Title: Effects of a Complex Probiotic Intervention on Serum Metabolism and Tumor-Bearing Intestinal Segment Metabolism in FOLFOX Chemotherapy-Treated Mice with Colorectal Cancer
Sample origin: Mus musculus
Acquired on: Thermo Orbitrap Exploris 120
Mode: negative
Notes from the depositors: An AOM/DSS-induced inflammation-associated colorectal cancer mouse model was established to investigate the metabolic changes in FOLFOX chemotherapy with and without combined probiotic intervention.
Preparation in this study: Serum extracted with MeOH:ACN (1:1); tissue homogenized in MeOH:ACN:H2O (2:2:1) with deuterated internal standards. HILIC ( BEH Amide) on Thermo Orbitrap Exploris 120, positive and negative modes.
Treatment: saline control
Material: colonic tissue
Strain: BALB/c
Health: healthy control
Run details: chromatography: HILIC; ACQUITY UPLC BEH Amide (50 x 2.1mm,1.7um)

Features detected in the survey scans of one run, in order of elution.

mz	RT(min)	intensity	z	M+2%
220.886	0.19	5.2e5	-	-
489.276	0.21	1.8e6	1	-
337.204	0.22	1.8e6	-	-
117.020	0.22	1.4e6	-	-
381.230	0.22	1.2e6	-	-
208.948	0.22	1.0e6	-	-
363.017	0.22	9.8e5	-	-
230.012	0.22	8.9e5	-	-
564.282	0.22	8.0e5	-	-
204.980	0.22	7.6e5	-	-
249.957	0.22	6.6e5	-	-
234.983	0.22	6.2e5	-	-
245.011	0.22	4.1e5	-	-
349.001	0.23	1.5e6	-	-
393.063	0.23	1.4e6	-	-
245.048	0.23	7.0e5	-	-
351.016	0.23	6.2e5	-	-
252.072	0.24	1.7e6	-	-
188.001	0.24	1.5e6	-	-
126.904	0.24	1.3e6	-	-
323.167	0.24	1.2e6	-	-
397.224	0.24	1.2e6	-	-
250.144	0.24	7.3e5	-	-
112.004	0.24	7.2e5	-	-
410.161	0.24	5.2e5	-	-
155.020	0.25	1.5e6	-	-
302.055	0.25	1.4e6	-	-
241.055	0.25	1.3e6	-	-
381.100	0.25	1.3e6	-	-
167.038	0.25	1.2e6	-	-
261.006	0.25	1.0e6	-	-
225.024	0.25	9.6e5	-	-
119.016	0.25	8.6e5	-	-
206.996	0.25	8.1e5	-	-
275.022	0.25	7.2e5	-	-
298.001	0.25	6.4e5	-	-
409.058	0.25	5.6e5	-	-
114.019	0.25	4.4e5	-	-
240.058	0.26	1.6e6	-	-
99.007	0.26	1.4e6	-	-
224.026	0.26	1.1e6	-	-
373.043	0.26	8.1e5	-	-
523.307	0.26	8.0e5	-	-
247.027	0.28	1.8e6	-	-
254.013	0.28	1.2e6	-	-
427.141	0.28	1.2e6	-	-
122.975	0.28	3.9e5	-	-
695.594	0.30	1.8e6	-	-
155.071	0.31	1.7e6	-	-
210.016	0.32	1.3e6	-	-
409.234	0.33	1.4e6	-	-
507.257	0.33	1.4e6	-	-
705.507	0.33	9.4e5	-	-
378.237	0.33	8.9e5	-	-
865.745	0.33	8.9e5	-	-
154.036	0.34	1.8e6	-	-
133.991	0.34	1.7e6	-	-
403.157	0.34	1.6e6	-	-
100.933	0.34	8.9e5	-	-
98.024	0.34	8.6e5	-	-
279.028	0.34	8.5e5	-	-
221.064	0.34	7.3e5	-	-
70.388	0.35	1.3e6	-	-
117.928	0.35	8.6e5	-	-
367.356	0.35	7.7e5	-	-
156.004	0.35	5.6e5	-	-
297.152	0.36	1.3e6	-	-
164.986	0.36	1.3e6	-	-
326.187	0.36	8.0e5	-	-
218.045	0.36	6.3e5	-	-
140.010	0.36	6.2e5	-	-
137.010	0.36	6.0e5	-	-
121.971	0.36	5.2e5	-	-
432.250	0.38	1.7e6	-	-
490.242	0.38	1.5e6	-	-
375.289	0.38	1.4e6	-	-
474.260	0.38	1.4e6	-	-
273.076	0.38	1.0e6	-	-
371.257	0.38	9.4e5	-	-
568.536	0.38	6.1e5	-	-
258.241	0.38	5.5e5	-	-
599.466	0.39	1.5e6	-	-
483.440	0.39	1.1e6	-	-
100.004	0.39	7.4e5	-	-
86.024	0.39	7.3e5	-	-
323.258	0.40	1.7e6	-	-
373.258	0.40	1.4e6	-	-
399.273	0.40	1.2e6	-	-
222.991	0.40	1.1e6	-	-
401.289	0.40	8.3e5	-	-
155.020	0.40	7.1e5	-	-
316.134	0.40	5.5e5	-	-
248.055	0.41	1.5e6	-	-
773.530	0.41	1.3e6	-	-
769.500	0.41	1.2e6	-	-
400.222	0.41	6.9e5	-	-
427.250	0.41	5.8e5	-	-
176.035	0.41	5.1e5	-	-
412.209	0.41	4.3e5	-	-
389.289	0.41	3.8e5	-	-
